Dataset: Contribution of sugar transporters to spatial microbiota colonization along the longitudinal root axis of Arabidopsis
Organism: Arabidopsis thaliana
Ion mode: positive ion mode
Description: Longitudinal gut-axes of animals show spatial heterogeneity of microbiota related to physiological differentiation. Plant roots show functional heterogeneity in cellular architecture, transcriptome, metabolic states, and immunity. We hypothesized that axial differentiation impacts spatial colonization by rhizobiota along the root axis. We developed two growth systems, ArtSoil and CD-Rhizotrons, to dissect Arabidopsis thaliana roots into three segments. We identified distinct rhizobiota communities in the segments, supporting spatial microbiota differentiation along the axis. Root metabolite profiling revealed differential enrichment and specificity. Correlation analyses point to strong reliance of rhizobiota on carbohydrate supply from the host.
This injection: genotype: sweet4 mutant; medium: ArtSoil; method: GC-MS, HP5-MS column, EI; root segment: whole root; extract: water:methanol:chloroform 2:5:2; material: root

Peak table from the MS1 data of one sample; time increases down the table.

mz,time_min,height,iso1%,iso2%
460.9,18.24,2.0e3,-,-
489.1,18.24,2.0e3,-,-
401.0,18.24,5.2e3,44,-
189.0,18.24,3.1e3,-,-
206.0,18.24,2.8e3,-,-
279.0,18.24,2.6e3,-,-
417.0,18.24,2.2e3,29,-
339.0,18.24,2.1e3,-,-
205.1,18.25,9.5e3,-,-
319.1,18.25,5.5e3,-,-
191.1,18.25,1.5e4,22,-
331.1,18.25,1.1e4,35,22
103.0,18.25,8.5e3,-,-
307.1,18.25,6.6e3,34,16
259.1,18.25,5.8e3,-,-
262.1,18.25,4.4e3,-,-
320.1,18.25,2.1e3,-,-
204.1,18.25,7.8e3,-,-
169.0,18.25,2.1e3,-,-
91.0,18.25,2.1e3,-,-
421.2,18.26,4.8e3,-,-
305.1,18.26,4.2e3,-,-
97.0,18.26,2.1e3,-,-
117.0,18.36,6.4e3,17,-
369.3,18.37,4.6e3,35,12
132.0,18.37,3.5e3,-,-
145.0,18.37,2.5e3,-,-
146.1,18.37,2.0e3,-,-
319.1,18.41,2.9e3,-,-
307.1,18.41,2.6e3,-,-
262.1,18.42,2.0e3,-,-
331.1,18.42,2.4e3,-,-
307.1,18.47,2.1e3,-,-
205.0,18.47,3.3e3,-,-
361.1,18.48,1.9e3,-,-
182.0,18.48,2.1e3,-,-
197.0,18.53,3.0e3,-,-
331.1,18.53,2.9e3,-,-
191.0,18.56,8.4e3,22,-
343.1,18.56,3.1e3,33,-
